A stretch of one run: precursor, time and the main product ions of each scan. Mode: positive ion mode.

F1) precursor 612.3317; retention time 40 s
> 50 %: m/z 198.127 / 612.328
15–50 %: m/z 195.035 / 237.087 / 552.134
4–15 %: m/z 116.968 / 181.101 / 196.041 / 453.167 / 551.141
≤ 4 %: m/z 91.055 / 237.101 / 415.236

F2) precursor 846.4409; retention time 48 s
> 50 %: m/z 415.211
15–50 %: m/z 432.237
4–15 %: m/z 119.086 / 281.138 / 846.436
≤ 4 %: m/z 135.080

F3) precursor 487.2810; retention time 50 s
> 50 %: m/z 487.282
15–50 %: m/z 59.064
4–15 %: m/z 427.006
≤ 4 %: m/z 73.076 / 100.110 / 101.118 / 144.074 / 195.036 / 217.023 / 324.904 / 366.957 / 426.986 / 427.051 / 485.730

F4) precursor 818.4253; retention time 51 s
> 50 %: m/z 387.190 / 415.211
15–50 %: m/z 368.007 / 404.220 / 542.213
4–15 %: m/z 119.085 / 331.127 / 355.054 / 371.050 / 387.222 / 403.186 / 404.169 / 404.259 / 404.297 / 437.183 / 454.160 / 460.263 / 525.223 / 758.124 / 782.205
≤ 4 %: m/z 432.243 / 453.149

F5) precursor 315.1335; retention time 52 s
> 50 %: m/z 315.138
15–50 %: m/z 254.975
4–15 %: m/z 98.977 / 232.989 / 256.977 / 280.227 / 298.247
≤ 4 %: m/z 59.063 / 86.097 / 95.090 / 159.033 / 176.964 / 196.956 / 227.050 / 233.010 / 242.078 / 244.211 / 279.242 / 280.249 / 298.285

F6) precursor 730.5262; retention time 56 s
> 50 %: m/z 730.529
4–15 %: m/z 415.205 / 437.193 / 453.174 / 454.168
≤ 4 %: m/z 115.074 / 117.089 / 175.130 / 195.053 / 233.174 / 277.224 / 281.247 / 316.137 / 347.250 / 407.286 / 415.217 / 550.978 / 551.342 / 584.162 / 670.174 / 713.224 / 713.533

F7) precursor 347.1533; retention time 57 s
> 50 %: m/z 347.158
15–50 %: m/z 91.056 / 198.126
4–15 %: m/z 116.969 / 153.136 / 166.081 / 181.093 / 195.027 / 226.963 / 289.197 / 303.037
≤ 4 %: m/z 112.094 / 140.021 / 140.994 / 227.058 / 241.034

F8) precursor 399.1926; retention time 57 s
> 50 %: m/z 338.969 / 343.133
15–50 %: m/z 119.085 / 256.965 / 287.071 / 399.187
4–15 %: m/z 175.019 / 199.079 / 227.045 / 257.063 / 283.113 / 299.163 / 339.216 / 356.973 / 356.999 / 381.306
≤ 4 %: m/z 55.056 / 59.063 / 196.918 / 199.068 / 279.140

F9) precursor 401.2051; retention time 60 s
> 50 %: m/z 401.200
15–50 %: m/z 59.064 / 356.169
4–15 %: m/z 177.997 / 214.958 / 289.076 / 296.955 / 312.178 / 356.191 / 366.301
≤ 4 %: m/z 69.071 / 81.080 / 109.102 / 109.120 / 123.114 / 134.008 / 236.941 / 240.132 / 259.070 / 296.886 / 340.954 / 345.133

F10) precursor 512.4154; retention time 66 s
> 50 %: m/z 133.085 / 184.073 / 477.377
15–50 %: m/z 89.059 / 116.104 / 177.105 / 239.134 / 263.117 / 264.127 / 283.177 / 327.200 / 383.166 / 441.369 / 454.174 / 459.402 / 495.405
4–15 %: m/z 213.184 / 318.299 / 327.224 / 409.165 / 459.380

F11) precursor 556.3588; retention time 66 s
> 50 %: m/z 556.364
15–50 %: m/z 457.255
4–15 %: m/z 100.114 / 119.089 / 133.080 / 161.131 / 261.108 / 347.292 / 361.099 / 371.216 / 485.414 / 496.239 / 497.197 / 503.409 / 521.391 / 521.438 / 539.425
≤ 4 %: m/z 69.070 / 133.100 / 449.379 / 475.412 / 521.417

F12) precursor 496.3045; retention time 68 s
> 50 %: m/z 263.128 / 397.198 / 496.305
15–50 %: m/z 100.112
4–15 %: m/z 119.085 / 283.177
≤ 4 %: m/z 184.069

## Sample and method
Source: Homo sapiens
Material: fasted plasma
Clinical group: healthy control
Method: positive mode QTOF
Project: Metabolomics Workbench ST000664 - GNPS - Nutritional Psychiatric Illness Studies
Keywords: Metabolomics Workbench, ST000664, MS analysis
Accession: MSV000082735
